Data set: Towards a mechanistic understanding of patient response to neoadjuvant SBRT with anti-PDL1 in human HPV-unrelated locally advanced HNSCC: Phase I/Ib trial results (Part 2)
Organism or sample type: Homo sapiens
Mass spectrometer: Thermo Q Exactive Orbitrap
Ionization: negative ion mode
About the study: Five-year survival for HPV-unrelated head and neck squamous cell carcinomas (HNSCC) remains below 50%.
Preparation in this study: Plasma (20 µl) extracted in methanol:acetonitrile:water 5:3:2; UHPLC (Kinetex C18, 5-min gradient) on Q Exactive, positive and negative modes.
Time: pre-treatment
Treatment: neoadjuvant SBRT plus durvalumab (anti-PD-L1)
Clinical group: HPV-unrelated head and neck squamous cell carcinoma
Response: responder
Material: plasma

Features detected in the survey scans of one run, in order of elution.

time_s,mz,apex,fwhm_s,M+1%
105,294.812,2.9e4,24,-
105,115.006,2.8e4,9,-
105,99.007,2.6e4,10,-
105,99.044,2.0e4,11,-
105,138.018,1.8e4,4,-
105,188.006,1.6e5,2,-
105,283.028,8.5e4,2,-
105,311.160,5.9e4,2,-
105,387.185,5.8e4,2,-
105,375.145,3.2e4,2,-
105,329.160,2.6e4,2,-
106,192.082,1.0e5,2,-
106,282.991,6.9e4,2,-
106,291.136,6.7e4,2,-
106,280.993,6.3e4,2,-
106,377.161,6.1e4,3,-
106,413.164,5.5e4,2,-
106,415.197,4.9e4,2,-
106,123.044,2.3e4,2,-
106,146.960,1.4e5,3,-
106,217.003,1.1e5,3,-
106,164.926,8.6e4,3,-
106,229.017,7.1e4,3,-
106,271.155,5.9e4,5,-
106,331.176,4.9e4,2,-
106,148.039,3.3e4,2,-
106,178.948,2.3e4,2,-
106,155.107,2.0e4,9,-
106,135.080,2.0e4,2,-
106,493.244,1.9e4,2,-
106,136.931,1.6e4,2,-
107,158.978,1.7e5,8,14
107,328.162,1.3e5,2,-
107,143.107,1.0e5,27,-
107,259.155,1.0e5,2,-
107,82.040,8.9e4,30,-
107,242.997,6.9e4,2,-
107,149.936,5.2e4,3,-
107,146.922,5.1e4,3,-
107,223.097,4.5e4,3,-
107,391.177,4.5e4,2,-
107,193.926,4.4e4,3,-
107,192.928,4.4e4,3,-
107,160.938,4.2e4,4,-
107,269.140,4.2e4,4,-
107,190.928,4.0e4,3,-
107,146.938,3.9e4,3,-
107,283.155,3.9e4,5,-
107,160.953,3.7e4,7,-
107,117.054,3.5e4,8,-
107,130.982,3.5e4,46,-
107,242.943,3.2e4,4,-
107,241.057,3.0e4,3,-
107,166.923,3.0e4,2,-
107,523.219,2.8e4,2,-
107,92.973,2.6e4,38,-
107,204.943,2.6e4,8,-
107,411.186,2.6e4,3,-
107,218.959,2.5e4,3,-
107,90.932,2.4e4,3,-
107,194.924,2.4e4,3,-
107,131.070,2.2e4,7,-
107,148.918,2.2e4,2,-
107,329.109,1.9e4,7,-
107,178.942,1.8e4,2,-
107,311.150,1.7e4,5,-
107,144.998,1.5e4,3,-
107,180.972,1.4e4,6,-
107,464.302,1.6e5,2,-
107,443.156,1.6e5,1,-
107,313.120,1.5e5,2,19
107,243.033,1.3e5,2,-
107,225.022,1.0e5,2,-
107,627.375,9.2e4,2,-
107,567.317,8.6e4,3,32
107,183.102,8.2e4,3,-
107,172.993,7.9e4,3,-
107,349.202,7.7e4,2,-
107,179.071,7.4e4,3,-
107,363.061,6.6e4,4,-
107,241.017,6.5e4,2,-
107,379.140,6.3e4,2,-
107,255.114,5.8e4,2,-
107,497.276,5.6e4,2,-
107,195.066,5.6e4,2,-
107,417.213,5.1e4,2,-
107,397.169,4.7e4,1,-
107,543.208,4.6e4,2,-
107,234.976,4.5e4,3,-
107,321.147,3.5e4,2,-
107,239.129,3.3e4,2,-
107,342.000,3.2e4,5,-
107,177.967,3.0e4,5,-
107,235.973,3.0e4,5,-
107,139.075,2.8e4,5,-
107,163.951,2.7e4,8,-
107,93.000,2.6e4,6,-
107,446.291,2.6e4,3,-
107,207.941,2.5e4,3,-
107,221.958,2.5e4,8,-
